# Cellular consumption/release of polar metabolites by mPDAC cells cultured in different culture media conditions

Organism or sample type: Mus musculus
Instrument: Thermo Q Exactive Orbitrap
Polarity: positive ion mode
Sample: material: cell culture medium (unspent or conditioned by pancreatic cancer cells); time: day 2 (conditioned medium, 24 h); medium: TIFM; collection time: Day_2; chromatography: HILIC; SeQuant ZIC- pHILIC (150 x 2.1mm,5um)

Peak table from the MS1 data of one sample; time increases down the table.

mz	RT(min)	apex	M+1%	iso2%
221.126	8.42	6.1e5	-	-
86.060	8.44	5.8e5	-	-
327.184	8.44	4.0e5	-	-
85.028	8.44	3.8e5	-	-
523.461	8.44	3.7e5	-	-
541.365	8.44	3.3e5	-	-
294.445	8.44	3.2e5	-	-
232.649	8.44	2.8e5	-	-
162.562	8.44	2.6e5	-	-
86.032	8.44	2.4e5	-	-
221.040	8.44	2.4e5	-	-
86.420	8.44	2.3e5	-	-
165.626	8.44	2.3e5	-	-
125.920	8.44	2.1e5	-	-
138.048	8.44	2.1e5	-	-
85.215	8.44	2.0e5	-	-
106.000	8.44	1.9e5	-	-
102.888	8.44	1.8e5	-	-
128.954	8.46	5.4e5	-	-
335.051	8.46	4.4e5	-	-
355.369	8.46	3.6e5	-	-
137.083	8.46	3.5e5	-	-
865.299	8.46	3.5e5	-	-
256.782	8.46	3.4e5	-	-
188.466	8.46	3.4e5	-	-
437.020	8.46	3.2e5	-	-
586.860	8.46	3.1e5	-	-
107.608	8.46	2.9e5	-	-
271.361	8.46	2.9e5	-	-
264.964	8.46	2.9e5	-	-
133.073	8.46	2.8e5	-	-
81.207	8.46	2.5e5	-	-
688.075	8.46	2.4e5	-	-
109.809	8.46	2.4e5	-	-
136.105	8.46	2.3e5	-	-
411.564	8.46	2.3e5	-	-
89.217	8.46	2.2e5	-	-
82.646	8.46	2.2e5	-	-
93.455	8.46	2.2e5	-	-
99.431	8.46	2.0e5	-	-
80.151	8.46	1.9e5	-	-
638.062	8.48	6.9e5	-	-
159.456	8.48	4.3e5	-	-
350.420	8.48	3.7e5	-	-
222.098	8.48	3.7e5	-	-
469.812	8.48	3.5e5	-	-
100.112	8.48	3.3e5	-	-
168.776	8.48	3.3e5	-	-
184.731	8.48	3.1e5	-	-
211.764	8.48	3.1e5	-	-
216.327	8.48	3.0e5	-	-
119.329	8.48	2.9e5	-	-
662.519	8.48	2.9e5	-	-
192.272	8.48	2.8e5	-	-
384.585	8.48	2.7e5	-	-
117.451	8.48	2.7e5	-	-
98.846	8.48	2.5e5	-	-
312.403	8.48	2.5e5	-	-
301.951	8.48	2.5e5	-	-
586.853	8.48	2.5e5	-	-
108.151	8.48	2.5e5	-	-
98.835	8.48	2.2e5	-	-
79.115	8.48	2.1e5	-	-
81.562	8.48	2.1e5	-	-
102.889	8.48	2.1e5	-	-
201.665	8.48	2.1e5	-	-
90.043	8.48	2.0e5	-	-
85.221	8.48	2.0e5	-	-
130.864	8.48	2.0e5	-	-
74.852	8.48	2.0e5	-	-
115.618	8.48	1.9e5	-	-
77.766	8.48	1.8e5	-	-
121.251	8.48	1.7e5	-	-
73.611	8.48	1.7e5	-	-
169.136	8.50	6.1e5	-	-
279.102	8.50	5.6e5	-	-
424.005	8.50	4.3e5	-	-
159.572	8.50	4.0e5	-	-
350.414	8.50	3.6e5	-	-
92.482	8.50	3.2e5	-	-
250.887	8.50	3.0e5	-	-
197.556	8.50	2.6e5	-	-
128.710	8.50	2.6e5	-	-
320.608	8.50	2.2e5	-	-
98.002	8.50	2.0e5	-	-
94.786	8.50	2.0e5	-	-
195.122	8.50	2.0e5	-	-
287.222	8.50	2.0e5	-	-
104.427	8.50	1.9e5	-	-
75.486	8.50	1.6e5	-	-
85.204	8.50	1.4e5	-	-
384.158	8.52	4.6e5	-	-
753.788	8.52	3.5e5	-	-
523.470	8.52	2.8e5	-	-
173.116	8.52	2.5e5	-	-
245.196	8.52	2.3e5	-	-
97.533	8.52	2.2e5	-	-
113.241	8.52	2.1e5	-	-
159.515	8.54	6.4e5	-	-
166.098	8.54	3.3e5	-	-
102.092	8.54	3.2e5	-	-
98.840	8.54	2.6e5	-	-
144.157	8.54	2.4e5	-	-
149.337	8.54	2.2e5	-	-
116.074	8.54	2.1e5	-	-
90.092	8.54	2.0e5	-	-
88.810	8.54	1.9e5	-	-
395.817	8.54	1.8e5	-	-
313.177	8.54	1.6e5	-	-
129.066	8.56	2.1e5	-	-
257.150	8.56	1.8e5	-	-
188.445	8.56	1.8e5	-	-
203.053	8.58	3.6e5	-	-
166.108	8.58	2.8e5	-	-
156.077	8.60	5.4e5	-	-
223.158	8.60	3.6e5	-	-
165.114	8.60	1.9e5	-	-
330.171	8.60	1.4e5	-	-
261.139	8.60	1.3e5	-	-
448.195	8.62	3.1e5	-	-
295.173	8.62	2.9e5	-	-
182.132	8.62	1.5e5	-	-
423.998	8.62	1.2e5	-	-
147.023	8.62	1.2e5	-	-
180.116	8.64	3.7e5	-	-
139.018	8.64	1.6e5	-	-
129.103	8.64	1.3e5	-	-
229.200	8.64	9.7e4	-	-
348.178	8.64	7.2e4	-	-
372.292	8.66	2.4e5	-	-
290.270	8.66	1.4e5	-	-
170.067	8.68	6.1e5	-	-
145.098	8.68	2.9e5	-	-
173.093	8.68	1.2e5	-	-
199.145	8.68	9.5e4	-	-
195.089	8.68	9.3e4	-	-
245.150	8.68	8.0e4	-	-
215.034	8.68	7.0e4	-	-
179.072	8.68	6.5e4	-	-
120.084	8.68	5.6e4	-	-
173.066	8.70	7.8e5	-	-
193.053	8.70	7.4e5	-	-
143.082	8.70	4.7e5	-	-
188.036	8.70	3.9e5	-	-
164.067	8.70	2.4e5	-	-
176.092	8.70	1.3e5	-	-
192.087	8.70	1.2e5	-	-
155.107	8.70	1.0e5	-	-
136.043	8.70	9.3e4	-	-
255.148	8.70	9.3e4	-	-
107.090	8.70	9.0e4	-	-
285.225	8.70	9.0e4	-	-
215.103	8.70	7.2e4	-	-
306.182	8.70	7.2e4	-	-
136.097	8.70	6.3e4	-	-
168.069	8.70	5.9e4	-	-
254.163	8.72	6.7e5	-	-
149.027	8.72	4.1e5	-	-
283.123	8.72	1.6e5	-	-
104.067	8.72	1.4e5	-	-
322.911	8.72	1.3e5	-	-
212.106	8.72	1.3e5	-	-
112.087	8.72	8.3e4	-	-
242.159	8.72	6.7e4	-	-
399.892	8.72	6.1e4	-	-
950.600	8.72	6.0e4	-	-
340.349	8.72	5.8e4	-	-
208.134	8.72	5.2e4	-	-
402.885	8.72	4.8e4	-	-
164.137	8.72	4.7e4	-	-
441.406	8.72	3.8e4	-	-
105.074	8.74	8.1e5	-	-
104.075	8.74	1.7e5	-	-
342.203	8.74	1.5e5	-	-
205.127	8.74	1.1e5	-	-
89.071	8.74	7.9e4	-	-
159.028	8.74	7.4e4	-	-
237.137	8.74	4.6e4	-	-
233.114	8.74	4.6e4	-	-
187.145	8.74	4.1e4	-	-
181.134	8.74	4.0e4	-	-
129.076	8.74	3.8e4	-	-
170.093	8.74	3.8e4	-	-
252.140	8.76	1.9e5	-	-
400.245	8.76	1.7e5	-	-
212.128	8.76	7.5e4	-	-
159.113	8.76	7.0e4	-	-
392.288	8.76	6.8e4	-	-
76.031	8.76	6.8e4	-	-
157.171	8.76	6.6e4	-	-
238.200	8.76	5.9e4	-	-
335.055	8.76	5.6e4	-	-
234.918	8.76	5.6e4	-	-
286.734	8.76	4.7e4	-	-
160.181	8.76	4.6e4	-	-
186.150	8.76	3.7e4	-	-
243.110	8.78	4.3e5	10	-
247.106	8.78	1.9e5	-	-
212.105	8.78	1.0e5	-	-
174.150	8.78	6.6e4	-	-
198.124	8.78	6.4e4	-	-
319.172	8.78	6.4e4	-	-
213.143	8.78	5.6e4	-	-
297.218	8.78	5.0e4	-	-
114.788	8.78	4.8e4	-	-
408.369	8.78	4.6e4	-	-
118.091	8.78	4.1e4	-	-
224.129	8.80	8.1e4	-	-
122.027	8.80	7.8e4	-	-
217.111	8.82	1.5e5	-	-
234.118	8.82	1.2e5	-	-
332.186	8.82	9.1e4	-	-
299.204	8.82	6.3e4	-	-
210.113	8.82	5.8e4	-	-
401.888	8.82	5.2e4	-	-
152.102	8.82	4.8e4	-	-
154.087	8.82	4.7e4	-	-
145.986	8.82	4.6e4	-	-
218.212	8.82	3.8e4	-	-
168.077	8.84	3.4e5	-	-
300.260	8.84	1.5e5	-	-
396.917	8.84	5.0e4	-	-
142.087	8.84	4.8e4	-	-
131.118	8.84	4.2e4	-	-
141.103	8.84	3.9e4	-	-
186.088	8.86	1.9e5	-	-
158.057	8.86	1.4e5	-	-
211.130	8.86	1.3e5	-	-
189.088	8.86	1.0e5	-	-
159.518	8.86	9.8e4	-	-
174.097	8.86	9.2e4	-	-
228.100	8.86	8.4e4	-	-
206.103	8.86	7.0e4	-	-
266.127	8.86	6.1e4	-	-
266.101	8.86	5.1e4	-	-
526.433	8.86	5.1e4	-	-
316.189	8.86	5.0e4	-	-
198.190	8.86	5.0e4	-	-
216.124	8.86	4.9e4	-	-
154.117	8.86	4.9e4	-	-
192.144	8.86	4.8e4	-	-
268.015	8.86	3.8e4	-	-
289.153	8.88	4.4e5	-	-
150.634	8.88	1.7e5	-	-
279.120	8.88	1.6e5	-	-
247.130	8.88	1.2e5	-	-
280.154	8.88	8.6e4	-	-
638.083	8.88	6.1e4	-	-
156.139	8.88	5.0e4	-	-
181.100	8.88	4.9e4	-	-
138.092	8.88	4.7e4	-	-
950.712	8.88	4.6e4	-	-
245.195	8.88	4.5e4	-	-
234.186	8.88	4.5e4	-	-
231.125	8.88	4.4e4	-	-
149.060	8.88	4.2e4	-	-
523.458	8.88	4.0e4	-	-
357.135	8.90	1.6e5	-	-
254.070	8.90	1.3e5	-	-
203.115	8.90	1.2e5	-	-
263.136	8.90	1.1e5	-	-
334.140	8.90	8.5e4	-	-
148.061	8.90	8.0e4	-	-
158.097	8.90	7.3e4	-	-
155.118	8.90	4.4e4	-	-
133.063	8.90	3.8e4	-	-
212.114	8.92	1.2e5	-	-
197.151	8.92	8.1e4	-	-
147.077	8.92	7.7e4	-	-
173.118	8.92	7.2e4	-	-
272.127	8.92	6.2e4	-	-
416.216	8.92	4.5e4	-	-
350.083	8.92	4.4e4	-	-
214.181	8.92	4.2e4	-	-
337.135	8.94	6.1e4	-	-
240.990	8.94	5.7e4	-	-
128.071	8.94	5.5e4	-	-
218.103	8.94	4.7e4	-	-
314.147	8.94	4.4e4	-	-
108.069	8.94	4.0e4	-	-
258.182	8.94	3.9e4	-	-
180.102	8.94	3.8e4	-	-
424.364	8.94	3.8e4	-	-
240.087	8.94	3.8e4	-	-
203.016	8.96	2.7e5	-	-
687.203	8.96	2.2e5	-	-
280.166	8.96	2.1e5	15	-
253.079	8.96	1.1e5	-	-
260.975	8.96	7.9e4	-	-
161.097	8.96	7.3e4	-	-
289.135	8.96	5.4e4	-	-
480.955	8.96	3.9e4	-	-
320.167	8.98	5.5e5	-	-
205.069	8.98	2.7e5	-	-
181.034	8.98	1.1e5	-	-
131.082	8.98	8.4e4	-	-
276.145	8.98	5.1e4	-	-
212.109	8.98	4.4e4	-	-
302.156	8.98	4.1e4	-	-
319.164	8.98	4.1e4	-	-
118.082	8.98	3.8e4	-	-
233.064	9.00	4.8e5	8	-
238.993	9.00	1.8e5	-	-
226.108	9.00	8.5e4	-	-
302.137	9.00	8.1e4	-	-
376.898	9.00	7.2e4	-	-
250.988	9.00	6.8e4	-	-
174.113	9.00	5.6e4	-	-
500.892	9.00	4.1e4	-	-
159.052	9.02	1.9e5	-	-
722.978	9.02	1.2e5	-	-
724.015	9.02	6.8e4	-	-
720.021	9.04	2.2e5	-	-
228.108	9.04	1.4e5	-	-
176.078	9.04	7.7e4	-	-
336.088	9.04	5.2e4	-	-
583.174	9.04	4.0e4	-	-
289.335	9.04	3.7e4	-	-
714.029	9.06	1.3e5	-	-
318.940	9.06	4.5e4	-	-
114.092	9.06	4.2e4	-	-
162.107	9.08	8.3e4	-	-
336.054	9.08	5.6e4	-	-
605.065	9.08	5.5e4	-	-
265.159	9.08	4.7e4	-	-
212.082	9.08	4.4e4	-	-
874.075	9.10	1.0e5	80	-
353.233	9.10	1.0e5	-	-
873.076	9.10	9.8e4	-	-
554.058	9.10	7.7e4	56	-
607.060	9.10	6.3e4	-	-
875.553	9.10	4.5e4	-	-
340.048	9.12	1.1e5	-	-
313.984	9.12	6.9e4	-	-
226.069	9.12	6.0e4	-	-
501.055	9.12	5.3e4	-	-
444.058	9.12	5.2e4	-	-
342.045	9.12	4.8e4	-	-
497.061	9.12	4.7e4	-	-
717.062	9.14	7.5e5	8	42
709.074	9.14	6.9e5	9	-
721.055	9.14	1.0e5	-	-
872.077	9.14	8.9e4	-	-
499.058	9.14	7.0e4	-	-
553.061	9.14	6.5e4	-	-
551.063	9.14	6.3e4	-	-
446.054	9.14	6.3e4	-	-
79.229	9.14	5.9e4	-	-
177.044	9.14	5.8e4	-	-
179.041	9.14	4.9e4	-	-
285.048	9.14	4.8e4	-	-
79.007	9.14	4.8e4	-	-
79.451	9.14	4.7e4	-	-
550.065	9.14	3.9e4	-	-
196.007	9.14	3.9e4	-	-
707.077	9.15	1.3e5	-	-
338.051	9.15	1.1e5	-	-
552.061	9.15	9.7e4	-	-
871.079	9.15	7.7e4	-	-
716.545	9.15	5.0e4	-	-
448.051	9.15	4.9e4	-	-
300.203	9.17	5.9e4	-	-
182.033	9.17	5.6e4	-	-
194.010	9.17	4.7e4	-	-
877.069	9.17	4.6e4	-	-
171.121	9.19	4.0e4	-	-
198.098	9.21	4.4e5	-	-
718.023	9.21	3.2e5	-	-
233.064	9.21	2.7e5	-	-
716.026	9.21	2.4e5	-	-
135.067	9.21	1.1e5	-	-
722.978	9.21	1.1e5	-	-
179.104	9.21	1.0e5	-	-
138.050	9.21	4.8e4	-	-
192.160	9.21	4.1e4	-	-
227.125	9.23	3.7e5	-	-
254.116	9.23	3.4e5	-	-
110.071	9.23	2.8e5	-	-
271.142	9.23	1.7e5	-	-
308.092	9.23	1.2e5	-	-
150.113	9.23	1.2e5	-	-
80.948	9.23	1.0e5	-	-
720.981	9.23	8.2e4	-	-
219.098	9.23	7.1e4	-	-
178.109	9.23	7.1e4	-	-
136.043	9.23	6.8e4	-	-
228.124	9.23	6.7e4	-	-
212.128	9.23	6.2e4	-	-
131.091	9.25	8.9e5	-	-
147.115	9.25	8.2e5	-	-
119.072	9.25	8.1e5	-	-
203.053	9.25	7.1e5	-	-
302.072	9.25	5.0e5	-	-
136.079	9.25	4.4e5	-	-
212.114	9.25	4.2e5	-	-
339.346	9.25	4.0e5	-	-
105.074	9.25	3.3e5	-	-
149.115	9.25	2.3e5	-	-
236.105	9.25	1.6e5	-	-
250.100	9.25	1.3e5	-	-
